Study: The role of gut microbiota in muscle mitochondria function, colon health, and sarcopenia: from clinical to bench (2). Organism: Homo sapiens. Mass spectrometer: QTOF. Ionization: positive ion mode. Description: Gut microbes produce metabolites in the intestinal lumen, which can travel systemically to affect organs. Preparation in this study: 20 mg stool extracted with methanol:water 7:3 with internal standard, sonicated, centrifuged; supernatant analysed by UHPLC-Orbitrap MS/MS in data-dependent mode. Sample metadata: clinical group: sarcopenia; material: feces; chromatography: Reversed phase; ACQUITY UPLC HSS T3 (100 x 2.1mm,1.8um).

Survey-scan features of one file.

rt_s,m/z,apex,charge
361,214.180,5.3e2,-
361,236.162,3.9e2,-
361,361.174,4.1e2,-
361,529.888,3.4e2,-
362,223.169,5.0e2,-
362,506.347,4.2e2,-
362,240.987,3.4e2,-
362,416.352,6.1e2,-
363,397.228,8.5e2,-
363,359.160,4.9e2,-
363,346.259,3.4e2,-
363,321.168,2.8e2,-
363,295.152,3.0e2,-
364,275.123,4.4e2,-
364,235.131,3.0e2,-
364,265.142,2.8e2,-
364,311.221,3.5e2,-
365,381.310,6.1e2,-
365,365.193,5.6e2,-
365,593.323,3.2e2,-
365,82.998,2.6e2,-
365,293.172,3.8e2,-
365,229.141,3.3e2,-
366,333.203,5.4e2,-
366,384.274,1.1e3,-
366,247.170,3.1e2,-
367,107.967,3.9e2,-
367,253.180,3.5e2,-
367,213.149,3.2e2,-
367,187.064,3.1e2,-
367,295.227,1.2e3,-
367,359.160,5.9e2,-
367,476.217,4.8e2,-
367,263.162,4.7e2,-
367,319.164,2.6e2,-
368,186.118,4.0e2,-
368,80.948,2.7e2,-
368,323.137,4.5e2,-
369,240.987,2.9e2,-
369,207.158,2.9e2,-
369,330.264,8.0e2,-
370,241.179,5.7e2,-
370,714.302,3.6e2,-
371,345.180,3.9e2,-
373,466.232,6.0e2,-
373,89.060,8.0e2,-
373,145.123,6.0e2,-
373,385.113,5.2e2,-
373,287.135,5.0e2,-
373,306.085,4.1e2,-
373,529.889,3.7e2,-
375,360.238,2.7e2,-
375,454.315,1.0e3,-
376,95.086,2.6e2,-
376,301.202,9.2e2,-
376,237.185,8.0e2,-
376,959.516,6.9e2,-
377,318.228,1.2e3,-
377,182.050,8.6e2,-
377,339.157,3.8e2,-
379,466.233,3.9e2,-
380,260.258,4.3e2,-
381,187.064,2.9e2,-
382,287.139,5.7e2,-
382,342.264,4.4e2,-
382,347.182,3.2e2,-
384,256.263,4.2e2,-
385,320.301,4.9e2,-
386,281.174,2.8e2,-
386,611.283,4.3e2,-
386,209.153,3.0e2,-
387,406.352,1.2e3,-
387,107.070,3.0e2,-
387,367.208,2.8e2,-
387,285.123,3.1e2,-
388,107.967,3.9e2,-
388,290.269,6.8e2,-
388,267.196,3.8e2,-
389,157.974,2.8e2,-
390,294.136,5.8e2,-
390,442.209,4.7e2,-
390,303.170,4.1e2,-
390,295.144,6.1e2,-
390,605.294,3.0e2,-
391,607.311,5.6e2,-
391,587.285,5.6e2,1
392,241.179,5.1e2,-
392,263.162,6.0e2,-
393,360.237,4.1e2,-
393,206.147,3.1e2,-
393,107.967,3.0e2,-
393,325.199,3.2e2,-
394,272.260,3.3e2,-
394,296.228,3.1e2,-
394,456.331,1.1e3,-
395,240.232,4.8e2,-
395,380.276,4.7e2,-
395,81.070,4.1e2,-
395,275.200,3.4e2,-
395,88.048,2.6e2,-
397,353.229,1.1e3,-
397,423.321,3.9e2,-
397,319.190,3.2e2,-
398,193.159,9.6e2,-
398,175.148,7.2e2,-
398,344.279,6.7e2,-
398,95.086,8.1e2,-
398,211.169,7.7e2,-
398,109.101,6.3e2,-
398,313.237,5.1e2,-
398,279.093,4.9e2,-
398,266.151,3.7e2,-
399,347.183,4.7e2,-
400,82.998,2.8e2,-
400,325.200,3.2e2,-
401,158.154,7.0e2,-
401,456.367,4.1e2,-
401,339.042,4.8e2,-
402,412.305,7.4e2,-
402,318.228,2.8e2,-
402,269.212,2.7e2,-
402,186.119,2.6e2,-
403,367.208,3.5e2,-
404,321.169,5.2e2,-
405,207.159,4.0e2,-
405,369.224,3.8e2,-
405,209.154,2.9e2,-
405,267.195,3.4e2,-
405,240.987,3.1e2,-
405,281.172,2.8e2,-
405,237.184,2.8e2,-
405,368.279,2.4e2,-
406,256.263,4.2e2,-
407,388.304,6.3e2,-
408,316.285,1.2e3,-
408,496.243,4.8e2,-
408,229.140,3.2e2,-
409,416.197,1.2e3,1
409,309.205,1.1e3,-
410,327.216,8.6e2,-
410,344.242,2.6e2,-
411,382.295,1.1e3,-
411,333.203,9.8e2,-
411,335.219,7.4e2,-
411,347.182,3.5e2,-
412,97.065,5.2e2,-
412,207.159,3.1e2,-
412,225.148,3.8e2,-
413,107.071,2.7e2,-
414,240.988,3.7e2,-
414,277.178,5.2e2,-
416,655.275,3.8e2,-
416,275.200,2.7e2,-
417,293.210,1.1e3,-
417,360.236,2.7e2,-
417,253.216,5.6e2,-
418,304.261,5.0e2,-
418,107.967,3.9e2,-
418,718.317,4.3e2,-
418,267.195,3.6e2,-
419,346.258,9.8e2,-
419,283.190,4.0e2,-
420,287.091,6.9e2,-
420,417.201,1.0e3,-
420,392.280,3.3e2,-
421,373.274,8.0e2,-
421,403.138,5.2e2,-
421,364.269,4.8e2,-
421,395.255,4.5e2,-
421,305.172,3.3e2,-
422,321.169,4.0e2,-
422,277.177,2.7e2,-
422,221.153,2.3e2,-
423,716.315,1.3e3,1
423,394.294,8.5e2,-
423,319.165,4.9e2,-
423,448.222,4.6e2,-
423,324.290,4.8e2,-
423,255.195,4.3e2,-
423,365.194,3.3e2,-
425,621.326,1.1e3,1
426,189.091,9.7e2,-
426,280.263,8.8e2,-
426,299.221,1.2e3,-
426,380.277,3.6e2,-
426,157.974,3.0e2,-
427,85.029,7.2e2,-
428,311.221,7.6e2,-
428,329.232,5.3e2,-
429,303.170,3.2e2,-
429,468.249,3.8e2,-
429,613.298,2.6e2,-
430,310.274,8.3e2,-
430,414.320,3.5e2,-
431,286.238,3.7e2,-
432,288.290,6.7e2,-
432,81.070,3.2e2,-
432,255.196,3.2e2,-
433,391.283,6.2e2,-
433,413.265,5.2e2,-
434,318.300,4.5e2,-
434,394.294,3.2e2,-
437,82.998,2.8e2,-
438,258.279,6.0e2,-
438,255.194,2.8e2,-
438,305.174,5.0e2,-
438,307.189,3.8e2,-
438,275.201,2.7e2,-
438,187.064,2.6e2,-
439,438.320,4.6e2,-
439,323.183,3.3e2,-
439,369.348,4.6e2,-
439,240.987,3.6e2,-
440,390.357,1.3e3,1
440,338.967,6.6e2,-
441,119.085,8.8e2,-
441,453.167,7.1e2,-
441,432.238,1.2e3,-
441,621.326,6.0e2,-
441,460.270,3.7e2,-
442,315.253,5.0e2,-
442,279.232,3.8e2,-
442,81.070,3.0e2,-
442,337.235,6.9e2,-
442,297.242,5.0e2,-
443,286.238,3.6e2,-
443,261.101,2.9e2,-
443,347.182,2.7e2,-
444,99.980,2.8e2,-
445,327.007,2.9e2,-
445,286.144,1.3e3,-
445,329.005,3.6e2,-
445,318.299,3.1e2,-
446,107.967,4.2e2,-
446,585.270,3.7e2,-
447,440.335,3.7e2,-
447,414.321,7.0e2,-
448,714.302,4.3e2,-
449,291.194,8.3e2,-
449,373.127,5.7e2,-
449,321.241,3.7e2,-
449,369.224,3.7e2,-
449,80.948,3.3e2,-
450,365.193,2.5e2,-
451,396.310,8.1e2,-
451,279.232,2.9e2,-
451,269.211,1.0e3,-
451,81.070,3.4e2,-
451,95.085,3.0e2,-
452,364.269,4.2e2,-
454,300.290,1.1e3,-
454,282.279,4.7e2,-
455,421.317,7.6e2,-
455,768.536,6.6e2,-
455,474.227,5.2e2,-
455,371.327,5.8e2,-
456,438.351,3.5e2,-
457,372.311,1.1e3,-
457,286.238,3.4e2,-
458,251.200,7.5e2,-
458,364.269,3.4e2,-
459,426.262,5.9e2,-
459,429.240,5.5e2,-
459,355.263,1.3e3,-
459,408.309,5.7e2,-
459,309.257,4.9e2,-
460,321.240,3.3e2,-
461,397.271,4.8e2,-
461,587.238,7.7e2,-
461,517.220,3.1e2,-
462,384.310,7.8e2,-
462,416.336,4.2e2,-
463,511.202,5.2e2,-
463,77.039,4.1e2,-
464,846.440,1.3e3,1
464,460.269,1.2e3,1
464,851.395,1.1e3,1
464,107.086,8.7e2,-
464,295.117,6.9e2,-
464,446.253,5.9e2,-
464,742.486,3.9e2,-
464,473.264,6.4e2,-
464,397.201,4.7e2,-
466,372.311,1.1e3,1
466,420.340,3.4e2,-
467,386.326,4.0e2,-
467,406.295,1.0e3,-
467,411.250,5.1e2,-
467,394.293,3.1e2,-
468,466.351,7.5e2,-
468,440.276,4.9e2,-
469,346.258,5.5e2,-
469,271.063,4.4e2,-
469,303.309,3.1e2,-
471,107.070,2.7e2,-
472,337.235,8.4e2,-
472,81.070,2.8e2,-
473,240.987,3.5e2,-
474,338.967,5.9e2,-
474,346.332,3.2e2,-
474,89.060,3.2e2,-
475,335.257,5.0e2,-
475,375.250,4.5e2,-
475,80.948,2.7e2,-
475,309.204,5.4e2,-
476,158.997,3.9e2,-
476,517.349,3.2e2,-
477,453.168,9.1e2,-
477,851.395,5.5e2,-
477,364.279,3.8e2,-
477,342.299,3.5e2,-
477,460.269,2.5e2,-
478,119.085,9.9e2,-
478,599.407,3.4e2,-
479,299.257,3.5e2,-
479,335.219,7.1e2,-
480,244.227,3.2e2,-
480,442.352,7.7e2,1
481,281.247,1.2e3,-
481,369.224,2.5e2,-
482,157.974,5.5e2,-
482,346.332,2.9e2,-
482,307.188,2.6e2,-
483,262.981,7.3e2,-
483,570.457,2.4e2,-
483,81.070,3.4e2,-
484,321.240,8.9e2,-
484,229.141,3.7e2,-
485,107.967,5.5e2,-
485,240.987,3.1e2,-
485,119.086,6.3e2,-
485,300.290,5.5e2,-
485,89.060,3.5e2,-
485,281.138,2.5e2,-
486,432.238,1.2e3,-
486,453.167,9.4e2,-
487,457.292,6.5e2,-
487,277.180,1.0e3,-
487,295.190,5.0e2,-
487,82.999,3.5e2,-
488,80.948,3.6e2,-
489,104.993,8.4e2,-
489,517.349,3.0e2,-
489,332.279,3.5e2,-
489,484.240,3.5e2,-
490,591.317,5.9e2,-
490,94.041,4.6e2,-
491,570.915,2.3e2,-
491,714.302,3.9e2,-
491,526.431,2.7e2,-
491,207.159,2.7e2,-
493,229.141,3.2e2,-
494,362.266,8.6e2,-
494,340.284,8.6e2,-
495,418.292,7.6e2,-
496,378.300,8.6e2,-
496,418.389,8.1e2,-
496,470.326,3.3e2,-
497,375.289,7.4e2,-
497,491.265,3.0e2,-
498,410.326,1.2e3,1
498,473.240,9.4e2,-
498,339.268,7.8e2,-
498,516.233,7.0e2,-
498,929.479,6.6e2,1
498,489.213,5.1e2,-
499,478.292,3.8e2,-
500,805.556,1.3e3,1
500,81.070,3.2e2,-
500,591.316,5.6e2,-
500,830.640,3.4e2,-
501,429.239,9.4e2,-
501,373.273,4.0e2,-
501,424.342,7.6e2,-
501,339.250,4.4e2,-
502,472.341,3.4e2,-
502,520.339,5.0e2,-
503,269.211,2.8e2,-
503,291.194,3.5e2,-
503,482.315,2.8e2,-
504,314.269,9.3e2,-
504,251.200,3.9e2,-
504,468.367,1.0e3,-
505,311.221,4.9e2,-
505,309.205,3.0e2,-
505,415.211,4.3e2,-
505,267.158,3.3e2,-
506,256.964,9.7e2,-
506,340.284,6.7e2,-
506,351.214,5.4e2,-
506,362.266,6.9e2,-
506,320.228,3.8e2,-
506,240.988,2.9e2,-
507,101.950,9.4e2,-
508,385.342,3.2e2,-
508,328.248,3.5e2,-
509,335.219,5.0e2,-
509,81.070,2.7e2,-
509,468.367,8.6e2,-
509,476.274,6.1e2,-
